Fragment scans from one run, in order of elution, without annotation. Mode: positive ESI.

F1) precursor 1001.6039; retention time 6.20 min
{"mz": [104.1037, 105.1061, 179.8216, 181.0150, 184.0657, 185.0701, 185.0930, 226.1048, 258.0989, 258.1295, 329.1054, 339.2693, 373.1113, 380.9694, 459.2195, 480.3179, 480.3751, 480.4197, 481.3287, 485.2370, 503.6719, 504.3199, 505.3160, 522.2627, 522.3290, 522.4527, 522.4880, 523.3344, 523.3934, 524.3315, 525.3358, 536.8688, 544.3077, 545.3118, 565.3068, 626.6115],
 "i": [24, 3, 1, 2, 31, 4, 1, 1, 3, 1, 1, 3, 1, 1, 1, 12, 1, 1, 2, 2, 1, 6, 4, 2, 100, 1, 1, 27, 2, 8, 1, 1, 4, 2, 1, 1]}

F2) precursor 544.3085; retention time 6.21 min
{"mz": [104.1026, 105.1058, 109.0957, 146.9753, 147.9797, 162.9388, 176.9837, 180.9483, 184.0645, 240.0876, 321.1878, 322.9455, 339.2035, 339.2703, 340.2749, 341.2796, 372.1728, 441.2112, 445.2477, 467.2336, 475.1898, 476.1945, 485.2380, 486.2405, 487.2391, 504.2534, 504.3195, 505.3198, 512.2669, 522.3221, 544.3080],
 "i": [34, 3, 2, 27, 1, 3, 3, 1, 4, 2, 2, 1, 1, 24, 4, 1, 2, 3, 1, 1, 2, 1, 100, 27, 3, 2, 3, 3, 1, 1, 15]}

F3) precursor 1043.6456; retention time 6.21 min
{"mz": [104.1029, 184.0647, 185.0671, 504.3171, 505.3206, 522.3271, 523.3306, 524.3341, 536.3385, 544.3021, 625.4225, 626.4286, 1043.6429],
 "i": [17, 27, 2, 8, 1, 100, 33, 5, 2, 2, 1, 1, 9]}

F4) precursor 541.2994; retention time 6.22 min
{"mz": [104.1033, 105.1062, 121.0974, 146.9751, 162.9395, 180.9488, 181.0162, 184.0646, 198.9596, 240.0838, 281.1436, 290.1465, 296.9280, 320.2720, 321.1952, 334.9397, 339.2036, 339.2718, 340.2753, 361.2554, 363.1622, 441.2122, 445.1839, 457.1735, 475.1863, 476.2054, 485.2377, 486.2413, 493.1911, 501.2013, 504.2499, 504.3163, 505.2523, 505.3159, 511.7661, 541.2974],
 "i": [45, 2, 2, 17, 4, 3, 4, 7, 2, 2, 2, 2, 2, 2, 3, 3, 4, 17, 2, 2, 2, 2, 4, 2, 4, 2, 100, 7, 2, 2, 3, 8, 2, 2, 3, 3]}

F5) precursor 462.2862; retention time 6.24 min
{"mz": [98.9630, 107.0861, 109.1003, 110.1040, 123.8462, 125.0013, 136.1071, 136.9326, 140.0666, 154.9816, 165.9737, 167.0176, 180.1701, 184.0667, 189.0194, 204.0333, 211.9391, 215.0963, 227.2058, 264.2717, 265.0575, 285.1016, 290.2818, 291.3547, 292.2933, 293.2955, 309.9852, 310.3028, 311.3103, 314.1003, 324.1884, 365.1049, 365.2037, 390.2711, 421.1640, 435.7408],
 "i": [9, 6, 7, 6, 7, 6, 6, 5, 6, 5, 5, 7, 8, 6, 5, 6, 5, 7, 7, 5, 7, 7, 11, 5, 100, 16, 8, 39, 11, 7, 5, 6, 5, 6, 6, 7]}

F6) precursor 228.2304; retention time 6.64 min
{"mz": [69.9789, 96.9458, 100.9315, 114.0934, 114.9464, 116.9239, 126.0340, 126.8991, 128.9652, 130.1213, 136.9310, 140.9846, 148.0838, 153.0299, 157.0119, 168.0927, 171.9076, 177.8215, 184.9421, 194.0920, 212.1039, 213.0139, 220.1454, 228.2306],
 "i": [8, 8, 8, 9, 10, 9, 9, 5, 12, 10, 7, 9, 7, 7, 5, 7, 10, 8, 9, 9, 5, 9, 6, 100]}

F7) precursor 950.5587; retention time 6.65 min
{"mz": [64.9640, 104.1084, 106.0348, 106.0503, 125.9247, 155.0098, 155.0331, 173.0187, 183.2134, 184.0436, 184.0720, 185.0745, 227.1008, 260.0515, 262.0501, 268.2692, 341.3017, 342.3055, 344.2715, 353.8340, 354.2949, 394.9684, 421.2645, 421.3293, 422.2654, 447.2395, 448.2537, 508.2964, 524.2524, 524.3635, 525.3688, 526.3061, 527.3053, 548.2886, 585.2080, 707.2803],
 "i": [3, 3, 3, 12, 3, 9, 3, 10, 3, 3, 50, 10, 3, 6, 4, 4, 100, 14, 3, 3, 10, 3, 22, 4, 5, 9, 4, 14, 3, 20, 11, 23, 6, 3, 3, 3]}

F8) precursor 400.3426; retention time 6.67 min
{"mz": [107.0871, 109.0206, 111.0787, 115.9682, 117.9622, 119.9603, 120.8721, 123.1210, 124.9988, 128.9554, 129.9551, 136.9326, 144.1066, 145.1037, 172.1338, 184.0730, 228.9103, 239.2380, 246.1583, 248.2052, 257.1477, 257.2520, 268.9714, 279.9832, 291.1684, 313.2060, 321.2101, 322.2111, 337.2215, 339.2185, 340.2210, 341.2641, 344.4231, 356.9597, 395.9653, 400.3410],
 "i": [7, 8, 13, 10, 12, 9, 8, 8, 8, 8, 8, 7, 13, 9, 12, 17, 7, 17, 7, 7, 10, 10, 7, 9, 9, 30, 18, 8, 8, 22, 15, 24, 7, 8, 7, 100]}

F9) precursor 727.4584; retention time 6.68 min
{"mz": [94.9919, 133.0643, 150.0197, 170.0307, 184.0727, 245.0524, 247.9485, 280.2893, 283.0130, 305.2847, 307.3051, 314.2771, 321.2040, 332.0708, 337.2720, 338.2791, 339.2918, 340.9312, 341.3154, 342.1103, 361.2778, 391.2935, 392.2947, 393.2171, 407.9163, 413.2611, 435.9880, 469.2389, 477.2335, 521.3544, 522.2670, 528.2943, 540.4015, 595.8561, 599.2672, 727.4582],
 "i": [3, 3, 3, 3, 13, 3, 3, 4, 4, 3, 5, 3, 3, 3, 10, 3, 9, 4, 3, 3, 3, 4, 4, 3, 3, 4, 3, 3, 4, 3, 4, 3, 3, 4, 3, 100]}

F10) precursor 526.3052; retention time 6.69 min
{"mz": [95.0850, 98.9839, 99.0054, 104.1070, 106.0492, 106.0692, 107.0829, 109.0996, 123.1177, 124.9993, 139.1116, 155.0090, 156.0170, 173.0191, 184.0715, 185.0746, 186.0802, 202.9396, 247.9352, 258.1047, 260.0515, 267.2640, 268.2644, 308.2892, 341.2998, 342.3034, 343.3039, 354.2932, 355.2957, 385.2692, 403.2824, 417.3081, 421.2640, 422.2721, 506.3496, 524.3575],
 "i": [3, 9, 2, 3, 5, 3, 3, 3, 2, 10, 2, 16, 2, 15, 88, 6, 5, 2, 2, 3, 3, 5, 3, 2, 100, 21, 5, 10, 3, 2, 2, 4, 6, 2, 4, 3]}

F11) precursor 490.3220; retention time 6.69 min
{"mz": [109.1020, 110.0988, 113.0108, 119.0848, 124.0133, 135.1176, 136.9248, 155.0067, 161.1271, 180.1770, 181.0613, 184.0729, 192.1494, 217.0412, 219.9648, 220.2066, 222.2139, 235.1092, 246.0391, 246.2200, 277.2715, 282.8332, 284.2392, 286.2196, 305.0869, 305.1425, 314.2018, 318.3098, 319.3136, 321.2225, 336.3195, 337.3210, 338.3835, 416.2868, 472.3085, 490.3225],
 "i": [8, 6, 5, 5, 5, 5, 5, 5, 8, 6, 5, 7, 5, 5, 6, 5, 5, 5, 5, 5, 5, 5, 5, 5, 5, 5, 5, 100, 11, 5, 39, 10, 6, 19, 6, 8]}

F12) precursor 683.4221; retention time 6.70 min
{"mz": [113.0571, 137.0585, 169.0756, 171.1026, 184.0717, 199.1023, 220.0532, 229.1033, 229.9365, 234.9702, 251.1223, 257.0950, 308.0734, 313.2802, 341.3002, 361.0518, 364.0872, 374.0807, 407.2078, 425.3079, 425.3405, 427.2103, 449.7051, 473.1617, 478.8558, 484.7109, 486.2131, 495.2221, 506.2529, 518.2194, 544.1100, 576.3725, 597.3083, 622.0206, 630.0858, 683.4214],
 "i": [3, 3, 3, 4, 13, 4, 3, 3, 3, 3, 3, 3, 3, 3, 5, 3, 3, 3, 3, 5, 4, 3, 3, 3, 3, 3, 3, 3, 3, 3, 4, 3, 3, 10, 3, 100]}

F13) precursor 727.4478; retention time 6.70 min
{"mz": [73.0817, 96.0960, 125.9978, 137.0538, 156.0390, 162.1233, 163.0129, 165.1312, 184.0711, 203.0483, 224.9841, 263.2299, 271.9604, 292.2605, 308.2929, 328.3280, 337.2679, 338.2718, 339.2819, 340.2923, 341.1278, 342.0867, 350.1817, 353.1192, 392.2808, 403.1986, 444.2462, 447.2351, 483.7224, 586.5289, 611.4354, 648.1355, 689.0219, 697.2222, 711.4336, 727.4480],
 "i": [2, 3, 2, 2, 2, 2, 2, 2, 3, 2, 2, 2, 2, 2, 2, 2, 3, 3, 3, 2, 2, 2, 2, 2, 2, 2, 2, 2, 2, 2, 2, 2, 2, 2, 2, 100]}

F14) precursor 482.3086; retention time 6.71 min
{"mz": [98.9814, 155.0066, 173.0166, 198.0462, 216.0562, 267.2586, 285.2679, 310.3000, 311.3024, 341.2941, 342.2964, 343.2992, 421.2576],
 "i": [2, 5, 2, 1, 3, 1, 1, 15, 3, 100, 17, 2, 1]}

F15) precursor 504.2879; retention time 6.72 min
{"mz": [107.0828, 120.9612, 136.9274, 138.9212, 145.9941, 154.9367, 176.9884, 192.9503, 194.9967, 210.9619, 216.8933, 219.1658, 228.9688, 290.9238, 308.9346, 326.9362, 341.2927, 342.2951, 343.2961, 346.9450, 363.2774, 364.2706, 364.9557, 381.2784, 403.1960, 443.2350, 444.2416, 459.1998, 461.2461, 462.2493, 463.2502, 477.2109, 478.2081, 495.2192, 502.2343, 504.2894],
 "i": [2, 7, 10, 3, 3, 5, 8, 5, 15, 7, 3, 3, 5, 10, 6, 3, 47, 13, 4, 3, 3, 3, 4, 11, 3, 14, 3, 7, 100, 32, 3, 14, 3, 6, 3, 11]}

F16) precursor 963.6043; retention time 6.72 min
{"mz": [155.0060, 198.0472, 216.0568, 310.2989, 341.2935, 342.2968, 343.2985, 421.2561, 422.2563, 464.2966, 465.3004, 482.3069, 483.3092, 484.3108],
 "i": [2, 2, 4, 4, 75, 16, 2, 6, 1, 26, 7, 100, 23, 5]}

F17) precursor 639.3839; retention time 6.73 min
{"mz": [62.0042, 98.9836, 129.0975, 140.0669, 155.0070, 157.0778, 160.1167, 170.0891, 177.1049, 179.9733, 184.0674, 197.0823, 216.0598, 216.0861, 231.1087, 243.1120, 249.2119, 287.1493, 309.9326, 328.3098, 341.2963, 363.2231, 364.9564, 385.0045, 393.2759, 423.1889, 455.3194, 459.2018, 459.2840, 468.0509, 477.2074, 492.2722, 496.1988, 504.3363, 609.0217, 639.3842],
 "i": [2, 2, 2, 2, 2, 2, 2, 2, 4, 2, 18, 2, 3, 2, 2, 2, 2, 3, 2, 2, 5, 2, 2, 2, 2, 2, 2, 2, 3, 2, 3, 2, 2, 4, 2, 100]}

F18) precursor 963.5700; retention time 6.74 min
{"mz": [142.0170, 154.9995, 198.0390, 216.0483, 310.2881, 311.2908, 341.2813, 342.2839, 343.2863, 421.2404, 422.2444, 464.2800, 465.2823, 482.2905, 483.2925, 484.2935],
 "i": [1, 2, 2, 5, 6, 1, 97, 19, 2, 7, 2, 26, 6, 100, 26, 4]}

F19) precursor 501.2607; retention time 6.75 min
{"mz": [109.0926, 120.9577, 136.9225, 145.9866, 154.9305, 172.9426, 174.9374, 176.9810, 192.9433, 194.9889, 210.9534, 228.9624, 234.8914, 252.9004, 272.9033, 290.9142, 308.9230, 326.9370, 333.9550, 341.2804, 342.2847, 346.9342, 359.2202, 361.2441, 364.9452, 381.2697, 382.9534, 443.2216, 459.1855, 461.2290, 462.2314, 477.1941, 478.1979, 479.2002, 495.2022, 496.2048],
 "i": [4, 6, 11, 5, 3, 3, 3, 4, 4, 18, 12, 5, 4, 5, 3, 14, 18, 5, 3, 54, 6, 6, 4, 3, 8, 6, 3, 20, 13, 100, 11, 28, 10, 3, 10, 4]}

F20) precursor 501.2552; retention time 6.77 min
{"mz": [118.9104, 120.9569, 136.9209, 145.9876, 154.9297, 176.9789, 192.9419, 194.9881, 209.1082, 210.9524, 216.8816, 228.9585, 234.8884, 252.8975, 285.2541, 290.9097, 308.9194, 326.9329, 341.2761, 342.2804, 346.9335, 363.2514, 364.9383, 381.2685, 403.1578, 421.1682, 439.1767, 443.2123, 459.1785, 460.1879, 461.2246, 462.2328, 477.1884, 478.1882, 495.1955, 496.1994],
 "i": [3, 5, 14, 3, 8, 3, 8, 12, 3, 6, 3, 8, 6, 6, 4, 17, 18, 5, 43, 10, 6, 3, 13, 5, 3, 6, 5, 17, 11, 4, 100, 10, 37, 8, 14, 3]}

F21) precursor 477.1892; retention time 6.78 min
{"mz": [93.0605, 95.0784, 98.9778, 107.0775, 123.1122, 136.9216, 137.1236, 139.1021, 142.0164, 145.1107, 153.0385, 154.1643, 155.0028, 165.1506, 184.0609, 211.0045, 216.0449, 228.9609, 235.0547, 240.9389, 243.1872, 259.0731, 267.2451, 288.2211, 306.2510, 308.1008, 310.2830, 325.0070, 337.2444, 339.2580, 340.2680, 341.1889, 341.2764, 341.3231, 421.2409, 421.3388],
 "i": [5, 9, 5, 6, 6, 7, 6, 7, 6, 5, 5, 8, 9, 5, 9, 5, 5, 6, 5, 5, 5, 5, 10, 6, 6, 5, 25, 5, 8, 24, 5, 5, 100, 8, 5, 6]}

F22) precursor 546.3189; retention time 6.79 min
{"mz": [95.0791, 104.1021, 105.1077, 121.0562, 133.0795, 146.9741, 147.0696, 148.0765, 165.0822, 176.9814, 181.0156, 184.0622, 247.1937, 291.2151, 292.2220, 315.1668, 341.2853, 342.2871, 343.2937, 403.2079, 407.8312, 442.2089, 443.2278, 477.1965, 478.2035, 487.2502, 488.1520, 488.2523, 488.5649, 489.2563, 491.2299, 506.3329, 507.4246, 514.2910, 544.3058, 546.3210],
 "i": [1, 22, 3, 2, 2, 13, 1, 2, 2, 2, 1, 2, 3, 3, 2, 2, 14, 3, 1, 2, 2, 1, 2, 1, 2, 100, 1, 21, 1, 5, 1, 2, 1, 2, 2, 14]}

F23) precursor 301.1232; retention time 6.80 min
{"mz": [104.1011, 112.9861, 117.0665, 118.9152, 124.9908, 130.9937, 136.9234, 138.9261, 139.0245, 150.0446, 154.9317, 158.0302, 159.0280, 161.0926, 162.9355, 167.1322, 168.0303, 172.9404, 174.9365, 176.0255, 180.9477, 184.0625, 192.9454, 196.9367, 198.9544, 199.1437, 210.9528, 216.9757, 222.0079, 226.0040, 228.9654, 240.0134, 240.0894, 273.1273, 273.1503, 296.0379],
 "i": [22, 48, 9, 13, 16, 13, 100, 10, 12, 9, 60, 17, 8, 9, 54, 17, 9, 25, 10, 10, 16, 75, 59, 10, 11, 9, 39, 10, 12, 13, 14, 12, 15, 10, 9, 9]}

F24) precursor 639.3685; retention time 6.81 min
{"mz": [104.1032, 105.1044, 111.0404, 114.0818, 124.9961, 146.9732, 150.8077, 153.1207, 158.8175, 173.7939, 184.0633, 185.0658, 194.9307, 211.0873, 243.0068, 247.1953, 260.0397, 270.0187, 290.9302, 295.0094, 307.0154, 322.1183, 328.6690, 333.0619, 385.0962, 458.1924, 488.2574, 497.8747, 524.3344, 525.3467, 535.2197, 541.2745, 546.3268, 570.2164, 636.7654, 639.3657],
 "i": [5, 2, 2, 2, 2, 2, 2, 2, 2, 2, 41, 4, 2, 2, 2, 2, 2, 2, 2, 2, 2, 2, 2, 2, 2, 2, 2, 2, 6, 2, 2, 2, 2, 2, 2, 100]}

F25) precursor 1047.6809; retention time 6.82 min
{"mz": [104.1037, 184.0658, 185.0678, 506.3349, 524.3459, 525.3478, 526.3507, 538.3595, 627.4386, 1047.6818],
 "i": [12, 21, 1, 5, 100, 26, 4, 1, 1, 11]}

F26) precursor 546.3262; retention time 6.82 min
{"mz": [104.1033, 105.1091, 121.0608, 133.0825, 146.9758, 162.9388, 165.0837, 176.9835, 177.1080, 184.0657, 240.0877, 247.1932, 291.2175, 341.2885, 342.2905, 443.2300, 447.2595, 477.2041, 487.2557, 488.2589, 489.2578, 503.2215, 506.2699, 506.3332, 507.3317, 543.8239, 546.3257],
 "i": [26, 1, 1, 1, 21, 2, 2, 2, 1, 3, 2, 4, 4, 20, 3, 5, 1, 1, 100, 22, 4, 1, 1, 5, 3, 1, 17]}

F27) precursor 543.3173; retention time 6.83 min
{"mz": [104.1029, 105.1069, 133.0793, 146.9760, 162.9403, 165.0832, 180.9490, 184.0645, 198.9563, 212.0415, 236.9778, 240.0879, 247.1932, 254.9830, 285.2681, 291.2135, 308.9330, 322.9505, 334.9405, 335.2476, 341.2879, 342.2916, 344.1407, 443.2315, 447.1996, 459.1936, 477.2034, 487.2553, 488.2575, 506.2640, 506.3351, 507.3395, 508.3405, 513.7797, 529.3444, 543.3129],
 "i": [42, 2, 2, 17, 5, 3, 4, 9, 2, 2, 2, 3, 2, 2, 2, 4, 2, 2, 2, 2, 26, 3, 2, 6, 2, 3, 3, 100, 10, 2, 10, 3, 2, 4, 3, 3]}

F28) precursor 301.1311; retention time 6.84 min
{"mz": [46.0336, 98.0818, 104.1036, 109.0976, 112.9876, 118.9186, 128.0607, 128.9958, 131.0047, 131.0835, 132.0022, 136.9269, 137.9599, 148.0390, 149.0249, 154.9356, 158.0308, 162.9408, 167.0753, 171.1223, 174.0102, 180.9544, 184.0686, 184.1058, 187.2150, 192.9496, 198.9648, 210.9586, 228.9748, 240.0305, 240.0940, 245.0776, 297.0540, 301.1322],
 "i": [13, 12, 60, 18, 61, 16, 13, 12, 11, 13, 13, 86, 12, 17, 12, 35, 13, 34, 12, 13, 11, 23, 100, 13, 12, 43, 16, 25, 21, 19, 20, 13, 13, 42]}

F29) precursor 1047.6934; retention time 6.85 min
{"mz": [104.1051, 105.1082, 124.9967, 184.0678, 185.0693, 201.0351, 258.1359, 263.9713, 341.2989, 487.2618, 506.3412, 507.3467, 520.3236, 524.3516, 525.3542, 526.3558, 528.3251, 528.7261, 538.3696, 546.3323, 547.3378, 627.4465, 628.4401, 1047.6925],
 "i": [21, 2, 2, 23, 4, 1, 1, 1, 2, 1, 7, 3, 1, 100, 35, 5, 1, 1, 1, 4, 1, 1, 1, 10]}

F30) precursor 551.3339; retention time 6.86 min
{"mz": [97.0968, 98.9818, 104.1044, 109.0978, 121.0979, 124.9953, 142.0571, 154.9129, 155.0049, 156.0703, 165.0843, 173.0150, 184.0665, 186.0784, 199.0874, 212.9110, 214.1095, 215.0779, 229.9177, 247.9330, 276.2649, 287.1370, 293.2728, 358.1606, 367.3076, 368.3100, 369.3133, 380.3013, 421.2363, 424.2811, 425.1942, 447.2643, 465.2236, 506.3397, 524.2364, 551.3340],
 "i": [1, 2, 1, 2, 1, 2, 1, 1, 4, 2, 1, 3, 6, 1, 1, 1, 1, 2, 1, 1, 1, 1, 2, 1, 17, 4, 1, 3, 1, 1, 2, 1, 1, 1, 1, 100]}

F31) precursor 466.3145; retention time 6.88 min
{"mz": [95.0827, 107.0802, 112.1083, 112.9965, 124.9982, 126.1288, 127.0332, 135.1109, 142.0245, 142.0577, 156.0720, 169.0220, 175.1404, 177.1586, 186.0820, 187.0311, 199.0897, 265.2473, 266.0922, 293.2895, 294.3064, 295.3099, 312.3172, 313.3155, 337.1490, 338.2319, 339.2791, 340.2816, 341.2949, 378.1903, 392.2790, 393.2892, 448.3040, 463.2870, 464.2907, 466.3096],
 "i": [3, 4, 3, 18, 3, 3, 4, 2, 3, 2, 4, 26, 2, 3, 4, 4, 3, 6, 3, 3, 100, 17, 24, 6, 4, 3, 22, 8, 3, 4, 9, 3, 6, 90, 66, 9]}

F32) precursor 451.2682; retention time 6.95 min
{"mz": [94.9869, 95.0839, 97.0983, 107.0833, 109.0987, 111.0782, 111.1151, 112.9981, 121.0994, 123.1144, 125.1312, 135.1140, 139.1101, 149.1298, 153.1254, 163.1443, 165.1611, 169.0227, 170.0253, 171.0268, 177.1593, 187.0317, 247.2341, 265.2460, 266.2476, 339.2802, 340.2825, 341.2852],
 "i": [1, 3, 1, 1, 4, 1, 2, 72, 4, 2, 1, 7, 1, 5, 2, 2, 1, 100, 5, 1, 2, 11, 4, 4, 2, 90, 18, 3]}

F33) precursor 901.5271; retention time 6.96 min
{"mz": [109.0983, 112.9976, 121.0975, 137.1263, 138.1342, 149.1465, 155.0090, 167.1426, 169.0224, 169.0751, 170.0249, 170.0565, 184.0671, 187.0305, 189.0366, 222.0715, 234.7749, 247.2319, 265.2448, 266.2552, 287.0904, 294.7524, 303.2590, 339.2788, 340.2809, 341.2881, 367.3042, 387.1706, 433.2580, 434.2610, 435.2661, 453.2036, 454.2879, 473.2504, 489.1998, 808.5735],
 "i": [1, 11, 2, 2, 1, 1, 2, 2, 100, 1, 6, 3, 2, 7, 2, 1, 2, 2, 7, 2, 1, 1, 1, 75, 28, 4, 3, 1, 26, 9, 2, 2, 1, 1, 1, 1]}

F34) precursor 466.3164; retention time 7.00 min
{"mz": [98.0926, 98.9834, 111.1176, 112.9990, 121.1028, 131.8710, 142.0218, 149.1308, 155.0084, 169.0226, 247.2305, 293.1841, 294.3083, 295.3114, 296.3125, 307.1039, 310.9265, 312.3182, 313.3188, 314.3267, 328.2767, 332.7251, 339.2790, 340.2852, 392.2825, 401.1211, 448.3047, 448.3676, 449.3079, 463.2882, 464.2977, 466.3146],
 "i": [1, 2, 1, 2, 2, 1, 2, 1, 7, 7, 1, 1, 100, 30, 4, 1, 1, 30, 8, 2, 1, 1, 5, 2, 9, 1, 9, 1, 1, 9, 6, 11]}

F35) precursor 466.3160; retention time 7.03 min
{"mz": [98.9825, 142.0231, 155.0069, 294.3080, 295.3106, 296.3132, 312.3171, 313.3204, 392.2798, 393.2830, 448.3048, 449.3086, 466.3148],
 "i": [3, 1, 6, 100, 22, 2, 22, 4, 7, 2, 6, 1, 11]}

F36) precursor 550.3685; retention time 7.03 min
{"mz": [104.1052, 105.1068, 124.9966, 135.1114, 166.0570, 184.0691, 185.0721, 258.1029, 367.3080, 443.2063, 473.2924, 532.3589, 533.3557, 534.3591, 550.3682],
 "i": [15, 1, 7, 1, 2, 100, 6, 4, 4, 1, 1, 8, 2, 1, 22]}

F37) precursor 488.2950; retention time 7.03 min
{"mz": [107.0853, 121.0651, 136.9283, 174.9444, 176.9880, 184.0665, 190.8644, 192.9494, 194.9968, 196.0069, 228.9735, 234.9036, 260.9585, 294.3097, 295.3065, 308.9270, 308.9758, 309.9024, 312.3304, 326.0353, 346.9539, 356.0139, 364.9578, 365.2932, 365.3273, 427.2478, 437.2368, 445.2549, 446.2579, 446.3226, 447.2628, 448.2290, 449.1597, 461.2187, 479.2261, 488.2932],
 "i": [4, 4, 8, 4, 48, 5, 5, 9, 10, 4, 7, 6, 5, 8, 10, 7, 5, 4, 6, 5, 5, 4, 5, 11, 5, 10, 4, 100, 22, 7, 6, 6, 4, 9, 13, 8]}

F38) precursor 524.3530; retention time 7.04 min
{"mz": [98.9829, 104.1052, 105.1075, 106.0483, 124.9971, 143.0069, 159.1154, 163.0077, 166.0572, 172.0814, 173.0161, 184.0690, 185.0711, 195.9395, 247.9188, 258.1003, 267.2592, 294.3118, 301.1472, 326.9440, 327.2136, 341.2936, 342.2981, 346.9919, 354.2886, 355.1780, 362.2328, 371.6571, 402.0952, 421.2783, 446.3488, 447.2745, 506.3419, 516.7776, 521.2892, 524.3557],
 "i": [3, 15, 3, 3, 5, 3, 3, 5, 3, 3, 6, 100, 8, 4, 4, 5, 3, 5, 3, 3, 3, 16, 9, 3, 6, 4, 3, 3, 3, 3, 3, 3, 4, 3, 5, 7]}

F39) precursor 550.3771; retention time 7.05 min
{"mz": [104.1066, 105.1098, 124.9985, 163.0155, 166.0608, 184.0717, 185.0735, 258.1060, 367.3160, 532.3651, 533.3687, 550.3768],
 "i": [17, 2, 6, 1, 2, 100, 6, 4, 3, 6, 2, 21]}

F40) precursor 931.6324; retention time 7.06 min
{"mz": [155.0099, 184.0744, 198.0523, 228.9093, 249.2543, 294.3107, 295.3141, 312.3210, 313.3227, 325.3003, 339.2976, 341.2981, 392.2836, 423.2760, 425.2972, 446.2585, 448.3107, 449.3174, 450.3198, 466.1527, 466.3209, 467.3233, 468.3274, 469.3268, 504.3324],
 "i": [3, 3, 1, 1, 1, 20, 7, 12, 2, 1, 1, 2, 3, 2, 1, 1, 16, 2, 1, 2, 100, 23, 2, 2, 1]}

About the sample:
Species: Homo sapiens
Instrument: maXis
This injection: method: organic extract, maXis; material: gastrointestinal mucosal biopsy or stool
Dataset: Human dataset
